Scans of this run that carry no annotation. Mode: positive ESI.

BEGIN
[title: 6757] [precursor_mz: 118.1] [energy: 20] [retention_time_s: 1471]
mz Int.
118.1 999
END

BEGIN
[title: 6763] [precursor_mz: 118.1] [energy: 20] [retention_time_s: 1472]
mz Int.
118.1 999
END

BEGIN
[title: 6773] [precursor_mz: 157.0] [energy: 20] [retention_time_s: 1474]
mz Int.
99.0 999
END

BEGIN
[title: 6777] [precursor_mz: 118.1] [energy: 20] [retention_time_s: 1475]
mz Int.
118.1 999
END

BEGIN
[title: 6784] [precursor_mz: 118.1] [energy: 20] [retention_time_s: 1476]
mz Int.
118.1 999
END

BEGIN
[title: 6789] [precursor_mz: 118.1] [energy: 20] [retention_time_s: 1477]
mz Int.
118.1 999
END

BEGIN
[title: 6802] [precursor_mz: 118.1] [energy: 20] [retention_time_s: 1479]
mz Int.
118.1 999
END

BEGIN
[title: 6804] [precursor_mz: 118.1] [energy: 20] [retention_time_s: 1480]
mz Int.
118.1 999
END

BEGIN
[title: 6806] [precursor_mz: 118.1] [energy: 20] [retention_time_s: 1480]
mz Int.
118.1 999
END

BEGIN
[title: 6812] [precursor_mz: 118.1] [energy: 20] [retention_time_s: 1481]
mz Int.
118.1 999
END

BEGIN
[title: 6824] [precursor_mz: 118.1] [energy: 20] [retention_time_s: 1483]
mz Int.
72.1 496
118.1 999
END

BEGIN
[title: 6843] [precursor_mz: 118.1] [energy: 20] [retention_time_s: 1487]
mz Int.
118.1 999
END

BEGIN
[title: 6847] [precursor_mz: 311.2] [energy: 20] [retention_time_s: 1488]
mz Int.
311.2 999
END

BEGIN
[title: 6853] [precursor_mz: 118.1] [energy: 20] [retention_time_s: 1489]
mz Int.
118.1 999
END

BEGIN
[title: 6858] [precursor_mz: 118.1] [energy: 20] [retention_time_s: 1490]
mz Int.
118.1 999
END

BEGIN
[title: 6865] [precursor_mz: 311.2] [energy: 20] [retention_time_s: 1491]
mz Int.
311.2 999
END

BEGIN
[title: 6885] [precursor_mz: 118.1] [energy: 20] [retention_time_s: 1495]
mz Int.
118.1 999
END

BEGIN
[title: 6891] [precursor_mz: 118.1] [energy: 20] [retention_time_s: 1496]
mz Int.
118.1 999
END

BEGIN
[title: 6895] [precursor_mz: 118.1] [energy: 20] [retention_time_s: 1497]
mz Int.
118.1 999
END

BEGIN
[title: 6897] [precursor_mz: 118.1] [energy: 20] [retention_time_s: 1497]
mz Int.
118.1 999
END

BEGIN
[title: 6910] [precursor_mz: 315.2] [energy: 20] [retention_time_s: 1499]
mz Int.
315.2 999
END

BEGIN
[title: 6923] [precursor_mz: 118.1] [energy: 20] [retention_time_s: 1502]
mz Int.
118.1 999
END

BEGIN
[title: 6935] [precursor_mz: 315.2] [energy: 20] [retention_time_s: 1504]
mz Int.
315.2 999
END

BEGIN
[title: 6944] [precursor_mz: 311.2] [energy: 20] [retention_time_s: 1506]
mz Int.
311.2 999
END

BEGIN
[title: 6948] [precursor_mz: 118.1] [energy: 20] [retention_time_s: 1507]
mz Int.
118.1 999
END

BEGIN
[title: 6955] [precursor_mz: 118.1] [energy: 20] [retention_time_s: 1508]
mz Int.
118.1 999
END

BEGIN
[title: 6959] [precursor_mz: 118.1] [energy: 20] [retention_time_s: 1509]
mz Int.
118.1 999
END

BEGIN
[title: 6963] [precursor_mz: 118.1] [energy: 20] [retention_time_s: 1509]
mz Int.
118.1 999
END

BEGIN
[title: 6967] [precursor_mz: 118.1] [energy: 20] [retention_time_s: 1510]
mz Int.
118.1 999
END

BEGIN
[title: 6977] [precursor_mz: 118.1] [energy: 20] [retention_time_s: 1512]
mz Int.
118.1 999
END

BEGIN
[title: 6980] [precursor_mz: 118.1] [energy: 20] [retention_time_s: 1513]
mz Int.
118.1 999
END

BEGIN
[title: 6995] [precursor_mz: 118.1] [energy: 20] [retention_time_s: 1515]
mz Int.
72.1 618
118.1 999
END

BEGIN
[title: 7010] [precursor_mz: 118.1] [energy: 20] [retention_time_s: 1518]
mz Int.
118.1 999
END

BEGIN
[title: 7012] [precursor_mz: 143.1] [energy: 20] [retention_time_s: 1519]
mz Int.
83.0 999
END

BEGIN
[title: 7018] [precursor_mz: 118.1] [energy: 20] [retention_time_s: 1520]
mz Int.
118.1 999
END

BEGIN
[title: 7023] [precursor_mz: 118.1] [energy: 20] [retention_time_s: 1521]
mz Int.
118.1 999
END

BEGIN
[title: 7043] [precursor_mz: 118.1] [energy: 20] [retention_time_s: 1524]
mz Int.
118.1 999
END

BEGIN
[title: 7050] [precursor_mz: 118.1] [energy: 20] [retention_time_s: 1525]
mz Int.
118.1 999
END

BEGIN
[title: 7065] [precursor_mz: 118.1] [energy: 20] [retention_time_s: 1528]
mz Int.
118.1 999
END

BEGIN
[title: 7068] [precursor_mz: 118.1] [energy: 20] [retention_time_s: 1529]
mz Int.
118.1 999
END

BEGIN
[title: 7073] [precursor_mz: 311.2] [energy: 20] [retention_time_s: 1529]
mz Int.
311.2 999
END

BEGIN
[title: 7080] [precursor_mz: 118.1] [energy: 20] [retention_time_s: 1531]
mz Int.
118.1 999
END

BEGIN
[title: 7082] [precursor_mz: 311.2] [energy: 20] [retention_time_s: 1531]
mz Int.
311.2 999
END

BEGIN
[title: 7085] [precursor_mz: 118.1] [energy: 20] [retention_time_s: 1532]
mz Int.
118.1 999
END

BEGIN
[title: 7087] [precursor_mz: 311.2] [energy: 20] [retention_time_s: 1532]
mz Int.
311.2 999
END

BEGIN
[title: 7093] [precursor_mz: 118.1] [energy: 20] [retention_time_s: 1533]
mz Int.
118.1 999
END

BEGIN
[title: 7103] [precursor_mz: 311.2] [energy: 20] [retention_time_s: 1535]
mz Int.
311.2 999
END

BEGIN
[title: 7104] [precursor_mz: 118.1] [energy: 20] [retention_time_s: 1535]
mz Int.
118.1 999
END

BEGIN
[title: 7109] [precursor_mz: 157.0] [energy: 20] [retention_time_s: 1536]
mz Int.
99.0 999
END

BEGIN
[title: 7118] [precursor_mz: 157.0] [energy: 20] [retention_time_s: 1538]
mz Int.
99.0 999
END

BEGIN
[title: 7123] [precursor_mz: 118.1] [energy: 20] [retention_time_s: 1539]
mz Int.
118.1 999
END

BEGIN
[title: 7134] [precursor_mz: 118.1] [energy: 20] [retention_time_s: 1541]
mz Int.
118.1 999
END

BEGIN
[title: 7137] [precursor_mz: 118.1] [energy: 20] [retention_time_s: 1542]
mz Int.
118.1 999
END

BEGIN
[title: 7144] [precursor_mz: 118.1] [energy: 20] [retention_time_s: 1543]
mz Int.
118.1 999
END

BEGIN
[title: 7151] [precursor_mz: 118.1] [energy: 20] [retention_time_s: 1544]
mz Int.
118.1 999
END

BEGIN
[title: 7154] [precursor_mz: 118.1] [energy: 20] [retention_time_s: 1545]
mz Int.
118.1 999
END

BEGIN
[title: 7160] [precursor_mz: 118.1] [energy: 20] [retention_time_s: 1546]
mz Int.
72.1 403
118.1 999
END

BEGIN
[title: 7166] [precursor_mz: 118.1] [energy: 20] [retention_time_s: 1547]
mz Int.
118.1 999
END

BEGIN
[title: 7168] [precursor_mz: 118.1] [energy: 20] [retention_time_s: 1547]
mz Int.
118.1 999
END

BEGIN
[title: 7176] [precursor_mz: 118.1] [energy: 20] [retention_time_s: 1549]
mz Int.
118.1 999
END

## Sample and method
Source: Homo sapiens
MS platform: Bruker Impact II QqTOF
Preparation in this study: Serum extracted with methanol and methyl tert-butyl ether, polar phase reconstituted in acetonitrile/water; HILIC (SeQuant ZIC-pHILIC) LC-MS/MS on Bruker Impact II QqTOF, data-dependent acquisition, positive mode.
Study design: Serum metabolomics of adults with NAFLD-related cirrhosis, grouped as compensated or decompensated at baseline. The study asks whether serum metabolic signatures support gut microbial signatures of hepatic decompensation.
This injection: method: HILIC; SeQuant ZIC-pHILIC Column; Bruker Impact II QqTOF; clinical group: compensated NAFLD-related cirrhosis; material: serum; chromatography: HILIC; SeQuant ZIC-pHILIC Column
Data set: Cirrhosis-related metabolomics study
